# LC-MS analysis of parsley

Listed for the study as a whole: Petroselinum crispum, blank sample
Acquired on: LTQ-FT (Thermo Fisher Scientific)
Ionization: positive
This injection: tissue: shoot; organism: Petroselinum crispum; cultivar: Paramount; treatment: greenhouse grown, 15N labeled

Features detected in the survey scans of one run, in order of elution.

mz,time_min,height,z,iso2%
662.213,20.33,2.5e4,-,-
163.060,20.37,3.0e4,-,-
479.189,20.43,1.5e4,-,-
335.073,20.43,1.3e4,-,-
481.203,20.48,9.2e4,1,-
337.089,20.48,6.5e4,-,-
316.160,20.54,2.0e5,-,-
284.097,20.54,6.6e4,-,-
314.144,20.54,3.8e4,-,-
624.234,20.58,1.2e5,-,-
356.119,20.58,1.0e5,-,-
638.214,20.58,7.9e4,-,-
339.092,20.58,5.9e4,-,-
286.149,20.58,5.6e4,-,-
299.133,20.58,5.6e4,-,-
1381.190,20.58,2.4e4,-,-
226.092,20.58,1.9e4,-,-
419.169,20.63,7.1e4,-,-
254.123,20.63,5.9e4,-,-
183.078,20.78,7.6e4,-,-
242.990,20.86,4.9e4,-,-
250.092,20.86,3.0e4,-,-
205.034,20.86,2.6e4,-,-
438.979,20.93,4.0e4,-,-
223.045,20.93,2.8e4,-,-
238.092,20.93,1.5e4,-,-
375.104,20.99,1.2e5,1,-
193.034,20.99,7.0e4,-,-
437.972,20.99,6.1e4,-,-
230.990,20.99,6.0e4,-,-
234.060,20.99,2.4e4,-,-
409.019,20.99,2.1e4,-,-
259.119,21.04,2.0e4,-,-
325.125,21.04,1.7e4,-,-
314.144,21.12,1.2e5,1,-
479.188,21.12,9.4e4,-,-
335.073,21.20,2.7e4,-,-
429.209,21.20,1.3e4,-,-
465.208,21.40,2.1e4,-,-
421.183,21.69,5.9e4,1,-
256.139,21.74,9.1e4,1,-
371.203,21.74,6.6e4,1,-
277.068,21.74,3.6e4,-,-
284.170,21.74,1.9e4,-,-
239.112,21.74,1.2e4,-,-
1381.186,21.90,1.5e4,-,-
211.063,21.95,2.0e4,-,-
172.169,22.06,2.9e4,-,-
339.190,22.12,2.5e4,-,-
207.099,22.12,1.5e4,-,-
245.054,22.12,1.5e4,-,-
261.086,22.30,2.0e4,-,-
1381.209,22.38,1.2e4,-,-
381.078,22.51,1.2e4,-,-
341.193,22.73,3.2e4,-,-
254.160,22.73,1.5e4,-,-
226.128,22.78,9.3e4,-,-
247.058,22.78,3.1e4,-,-
470.106,22.83,2.3e4,-,-
268.139,22.83,1.4e4,-,-
310.074,23.02,5.7e4,2,-
619.139,23.02,2.0e4,-,-
309.576,23.02,1.6e4,-,-
307.078,23.12,1.0e5,1,8
401.214,23.12,2.3e4,-,-
286.149,23.23,5.3e4,-,-
314.180,23.23,5.1e4,-,-
394.169,23.41,1.4e4,-,-
298.149,23.66,1.4e4,-,-
231.148,23.85,2.0e4,-,-
406.132,23.90,1.4e4,-,-
300.165,23.90,1.3e4,-,-
1381.190,23.99,1.5e4,-,-
287.221,23.99,1.5e4,-,-
436.341,24.03,1.4e4,-,-
391.135,24.14,3.3e4,-,-
382.206,24.21,5.5e4,-,-
282.118,24.21,2.4e4,-,-
680.222,24.26,1.6e4,-,-
497.271,24.31,8.2e4,1,-
413.229,24.31,4.1e4,-,-
475.215,24.35,3.7e4,-,-
371.203,24.35,3.3e4,-,-
415.231,24.35,3.2e4,-,-
309.180,24.35,2.2e4,-,-
521.197,24.35,1.4e4,-,-
385.219,24.39,1.3e5,1,-
369.151,24.39,5.3e4,-,-
523.372,24.39,2.1e4,-,-
253.128,24.39,1.3e4,-,-
133.099,24.44,8.9e4,-,-
385.183,24.44,4.1e4,-,-
315.178,24.44,2.4e4,-,-
473.234,24.44,1.9e4,-,-
357.133,24.49,5.2e4,-,-
174.125,24.49,4.7e4,-,-
399.198,24.49,4.6e4,-,-
381.294,24.49,1.8e4,-,-
509.235,24.49,1.3e4,-,-
268.138,24.54,3.3e4,-,-
